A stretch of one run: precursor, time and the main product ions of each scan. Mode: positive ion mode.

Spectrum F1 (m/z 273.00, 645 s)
255.1567 (1.000), 229.1396 (0.351), 227.1148 (0.350), 67.0621 (0.304), 85.0657 (0.171), 125.1012 (0.104)

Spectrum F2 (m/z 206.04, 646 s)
206.0949 (1.000)

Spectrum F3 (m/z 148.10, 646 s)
133.0859 (1.000)

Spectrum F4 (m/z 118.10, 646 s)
58.0655 (1.000), 72.9364 (0.832), 71.9291 (0.582), 89.9408 (0.258), 59.0733 (0.232), 55.9343 (0.230), 56.9423 (0.063)

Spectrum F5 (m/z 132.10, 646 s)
90.9036 (1.000), 72.9319 (0.863), 73.9363 (0.537), 113.9617 (0.512), 72.9389 (0.468), 62.9278 (0.440), 89.9402 (0.390), 56.9366 (0.310), 71.9281 (0.235), 103.9590 (0.210), 55.9310 (0.154), 97.9358 (0.136)

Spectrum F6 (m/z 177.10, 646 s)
149.0227 (1.000), 135.9273 (0.865), 94.9027 (0.675), 65.0397 (0.625), 153.0210 (0.454), 72.9386 (0.348), 93.0377 (0.314), 93.0708 (0.314), 129.0721 (0.278), 57.9349 (0.248), 55.9351 (0.244), 96.9583 (0.241), 72.9350 (0.209), 91.0547 (0.198), 139.0074 (0.192), 115.0494 (0.175), 97.9707 (0.161), 56.9400 (0.123)

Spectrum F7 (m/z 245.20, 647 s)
115.9641 (1.000), 175.8594 (0.985), 128.0662 (0.840), 72.9392 (0.634), 115.9528 (0.600), 227.2190 (0.560), 202.0760 (0.528), 142.0781 (0.443), 227.1878 (0.420), 55.9352 (0.417), 181.1749 (0.250)

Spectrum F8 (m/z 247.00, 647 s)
229.1425 (1.000), 229.1249 (0.200), 201.1625 (0.187), 81.0727 (0.119)

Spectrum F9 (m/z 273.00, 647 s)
227.1197 (1.000), 199.0793 (0.202), 171.0926 (0.188), 255.1115 (0.172), 160.9639 (0.136), 229.1387 (0.081)

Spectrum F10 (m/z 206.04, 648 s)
70.0638 (1.000)

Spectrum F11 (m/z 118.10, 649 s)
58.0653 (1.000), 72.9367 (0.802), 71.9293 (0.391), 89.9396 (0.286), 59.0730 (0.237), 55.9339 (0.174)

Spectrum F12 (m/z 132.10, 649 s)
72.9343 (1.000), 90.9030 (0.450), 90.9410 (0.398), 71.9289 (0.393), 73.9373 (0.321), 55.9324 (0.273), 62.9277 (0.243), 56.9324 (0.161), 89.9389 (0.156), 103.9547 (0.112), 113.9529 (0.100), 113.9608 (0.085), 62.9399 (0.042)

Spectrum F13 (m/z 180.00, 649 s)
152.0779 (1.000)

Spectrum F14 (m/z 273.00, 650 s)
229.1254 (1.000), 143.9617 (0.793), 177.0562 (0.659), 227.1120 (0.498), 197.0644 (0.464), 183.1033 (0.447), 129.0638 (0.188)

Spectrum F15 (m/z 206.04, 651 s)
164.9040 (1.000), 160.0981 (0.985), 73.0252 (0.666)

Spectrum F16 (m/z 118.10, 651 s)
58.0653 (1.000), 72.9372 (0.808), 89.9393 (0.262), 71.9296 (0.242), 55.9342 (0.231), 59.0732 (0.168), 59.9302 (0.048)

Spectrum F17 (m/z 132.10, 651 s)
72.9348 (1.000), 90.9022 (0.849), 90.9399 (0.809), 62.9288 (0.789), 73.9352 (0.631), 55.9354 (0.428), 71.9313 (0.353), 89.9399 (0.222), 89.9456 (0.099), 71.9242 (0.088)

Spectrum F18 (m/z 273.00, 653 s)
170.9894 (1.000), 187.1173 (0.872), 169.0967 (0.663), 197.0696 (0.537), 144.0947 (0.459), 131.0838 (0.437), 112.9895 (0.406), 141.0685 (0.303), 255.1540 (0.203)

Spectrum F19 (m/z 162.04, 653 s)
73.0293 (1.000), 116.0713 (0.471), 98.9690 (0.086), 70.0669 (0.072), 99.9679 (0.065)

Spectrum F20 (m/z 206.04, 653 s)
146.1087 (1.000), 116.0504 (0.713), 165.0717 (0.425), 70.9549 (0.279)

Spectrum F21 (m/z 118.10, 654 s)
58.0651 (1.000), 72.9362 (0.843), 71.9299 (0.287), 55.9334 (0.234), 59.0723 (0.199), 89.9389 (0.149), 56.9425 (0.047), 59.9299 (0.040)

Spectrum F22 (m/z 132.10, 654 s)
72.9338 (1.000), 62.9275 (0.898), 73.9380 (0.733), 90.9019 (0.673), 72.9427 (0.397), 113.9569 (0.331), 89.9370 (0.331), 90.9373 (0.222), 71.9302 (0.197), 90.9757 (0.148), 55.9338 (0.058)

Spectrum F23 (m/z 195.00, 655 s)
163.0754 (1.000), 93.0663 (0.755), 81.0681 (0.658), 77.0369 (0.646), 55.0563 (0.620), 91.0530 (0.598), 121.0603 (0.517), 135.1264 (0.486), 135.0814 (0.485), 177.1278 (0.417), 79.0509 (0.371), 120.0602 (0.343), 67.0538 (0.342), 105.0351 (0.321), 135.0416 (0.243), 149.1297 (0.128), 137.0411 (0.122)

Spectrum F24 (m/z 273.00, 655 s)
227.1337 (1.000), 227.1146 (0.400), 95.0837 (0.388), 161.0594 (0.337), 151.0761 (0.326), 67.0536 (0.326), 159.1189 (0.167)

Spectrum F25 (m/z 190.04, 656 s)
105.0164 (1.000)

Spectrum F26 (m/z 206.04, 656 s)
165.0772 (1.000), 160.0923 (0.739), 73.0282 (0.665)

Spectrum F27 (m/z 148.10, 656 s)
102.0363 (1.000)

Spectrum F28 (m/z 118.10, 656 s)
58.0653 (1.000), 72.9376 (0.536), 59.0725 (0.219), 71.9293 (0.202), 89.9386 (0.174), 55.9337 (0.143), 59.9314 (0.091), 56.0480 (0.040)

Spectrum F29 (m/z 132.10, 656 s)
73.9360 (1.000), 90.9021 (0.857), 72.9362 (0.728), 71.9295 (0.571), 89.9403 (0.450), 55.9341 (0.416), 62.9327 (0.307), 90.9347 (0.279), 103.9563 (0.179), 56.9346 (0.155), 62.9250 (0.093), 62.9292 (0.046)

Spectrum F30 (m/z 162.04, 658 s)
73.0289 (1.000), 116.0716 (0.565), 70.0646 (0.165), 100.9323 (0.088)

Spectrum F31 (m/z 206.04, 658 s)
165.0739 (1.000), 70.0609 (0.977)

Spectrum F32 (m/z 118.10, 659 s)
58.0649 (1.000), 72.9370 (0.960), 71.9282 (0.292), 59.0723 (0.263), 55.9339 (0.241), 89.9376 (0.175), 89.9493 (0.051), 76.9310 (0.043), 59.9292 (0.042)

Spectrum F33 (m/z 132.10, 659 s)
73.9360 (1.000), 62.9302 (0.912), 71.9292 (0.700), 72.9375 (0.565), 90.9049 (0.533), 89.9393 (0.265), 55.9354 (0.209), 72.9309 (0.159), 72.9245 (0.099), 90.9369 (0.089), 90.9467 (0.067)

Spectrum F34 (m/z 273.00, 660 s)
255.0632 (1.000), 170.9966 (0.853), 141.0928 (0.806), 95.0870 (0.437), 169.0952 (0.339), 172.1171 (0.274), 227.1856 (0.236), 109.1000 (0.163), 191.1437 (0.144), 185.1341 (0.142), 72.9373 (0.134), 105.0708 (0.107), 69.0667 (0.087), 243.1240 (0.081), 67.0582 (0.064)

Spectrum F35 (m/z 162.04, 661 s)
73.0282 (1.000), 116.0694 (0.671), 70.0636 (0.256), 91.0551 (0.155), 144.0632 (0.153), 131.0768 (0.053)

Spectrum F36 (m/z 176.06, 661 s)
55.9344 (1.000)

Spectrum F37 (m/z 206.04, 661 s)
73.0277 (1.000)

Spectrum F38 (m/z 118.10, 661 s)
58.0641 (1.000), 72.9366 (0.596), 71.9285 (0.190), 59.0732 (0.188), 55.9337 (0.184), 89.9369 (0.055), 76.9326 (0.047)

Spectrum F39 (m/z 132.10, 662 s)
72.9351 (1.000), 73.9364 (0.579), 90.9008 (0.477), 90.9387 (0.475), 62.9278 (0.322), 103.9593 (0.193), 72.9264 (0.166), 113.9607 (0.152), 89.9376 (0.135), 62.9358 (0.113)

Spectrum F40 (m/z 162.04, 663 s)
73.0282 (1.000), 116.0690 (0.377), 144.0625 (0.147), 146.0905 (0.111), 91.0498 (0.078), 70.0639 (0.060)

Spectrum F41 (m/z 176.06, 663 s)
82.0776 (1.000)

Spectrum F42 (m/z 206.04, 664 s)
158.1038 (1.000), 145.0987 (0.639), 73.0245 (0.453), 160.0837 (0.335)

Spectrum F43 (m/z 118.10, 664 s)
58.0644 (1.000), 72.9364 (0.495), 89.9391 (0.355), 71.9285 (0.296), 59.0729 (0.283), 55.9346 (0.120), 76.9315 (0.070)

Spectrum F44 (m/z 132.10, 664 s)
73.9391 (1.000), 72.9377 (0.789), 132.1019 (0.567), 113.9518 (0.451), 90.9437 (0.302), 62.9291 (0.280), 90.9360 (0.202)

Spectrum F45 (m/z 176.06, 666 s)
100.9286 (1.000)

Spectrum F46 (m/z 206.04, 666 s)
160.0972 (1.000), 146.1020 (0.956), 55.0510 (0.879), 160.1142 (0.500)

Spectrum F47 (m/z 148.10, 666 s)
130.0295 (1.000)

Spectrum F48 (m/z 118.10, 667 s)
58.0644 (1.000), 72.9367 (0.815), 71.9286 (0.248), 59.0746 (0.214), 55.9333 (0.206), 89.9382 (0.172), 90.9476 (0.054)

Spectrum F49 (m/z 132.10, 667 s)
72.9379 (1.000), 62.9284 (0.587), 73.9371 (0.482), 90.9034 (0.418), 89.9385 (0.392), 56.9329 (0.291), 71.9302 (0.272), 113.9564 (0.229), 72.9280 (0.128), 90.9416 (0.122), 103.9581 (0.087), 62.9756 (0.068)

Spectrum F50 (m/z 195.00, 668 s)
119.0833 (1.000), 135.0760 (0.989), 167.0655 (0.846), 133.1033 (0.604), 137.0925 (0.460), 77.0398 (0.402), 95.0501 (0.255), 163.0676 (0.167), 107.0441 (0.135), 89.0627 (0.124)

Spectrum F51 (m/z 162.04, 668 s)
73.0282 (1.000), 116.0696 (0.308), 144.0720 (0.097), 134.0692 (0.075), 133.8968 (0.056), 73.9370 (0.056), 85.9453 (0.045), 70.0650 (0.041)

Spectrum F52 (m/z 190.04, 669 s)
148.9010 (1.000)

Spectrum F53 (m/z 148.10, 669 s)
148.0364 (1.000), 148.0836 (0.750)

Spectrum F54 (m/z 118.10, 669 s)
58.0642 (1.000), 72.9370 (0.715), 71.9289 (0.316), 55.9350 (0.201), 89.9400 (0.181), 59.0743 (0.176), 61.9296 (0.072)

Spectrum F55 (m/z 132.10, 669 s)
90.9014 (1.000), 62.9271 (0.642), 73.9368 (0.631), 72.9379 (0.607), 90.9401 (0.550), 71.9291 (0.415), 55.9328 (0.212), 113.9632 (0.110), 72.9286 (0.088), 89.9388 (0.049)

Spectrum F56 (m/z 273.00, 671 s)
255.2100 (1.000), 81.0723 (0.915), 123.0820 (0.694), 189.1280 (0.645), 128.0636 (0.531), 229.1315 (0.473), 227.1040 (0.472), 55.0550 (0.348), 121.1028 (0.344), 211.1233 (0.227)

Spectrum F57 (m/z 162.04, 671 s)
73.0283 (1.000), 116.0700 (0.278), 70.0626 (0.094), 72.0399 (0.058), 57.9314 (0.052), 146.0985 (0.041)

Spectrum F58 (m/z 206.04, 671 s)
160.0934 (1.000)

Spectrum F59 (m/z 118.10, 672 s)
58.0644 (1.000), 72.9364 (0.757), 59.0730 (0.372), 55.9337 (0.320), 71.9283 (0.292), 89.9397 (0.124), 76.9337 (0.061), 56.9417 (0.050)

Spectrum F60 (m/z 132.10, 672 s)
72.9343 (1.000), 90.9034 (0.849), 62.9283 (0.464), 103.9562 (0.420), 73.9377 (0.411), 113.9559 (0.405), 90.9399 (0.393), 89.9396 (0.317), 62.9862 (0.098), 57.9373 (0.094), 56.0501 (0.093), 55.9325 (0.093)

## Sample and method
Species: Mus musculus
Mass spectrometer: ABI Sciex 5600 TripleTOF
Material: serum
Treatment: none (chow diet)
Genotype: Ahr knockout (Ahr-/-)
Sample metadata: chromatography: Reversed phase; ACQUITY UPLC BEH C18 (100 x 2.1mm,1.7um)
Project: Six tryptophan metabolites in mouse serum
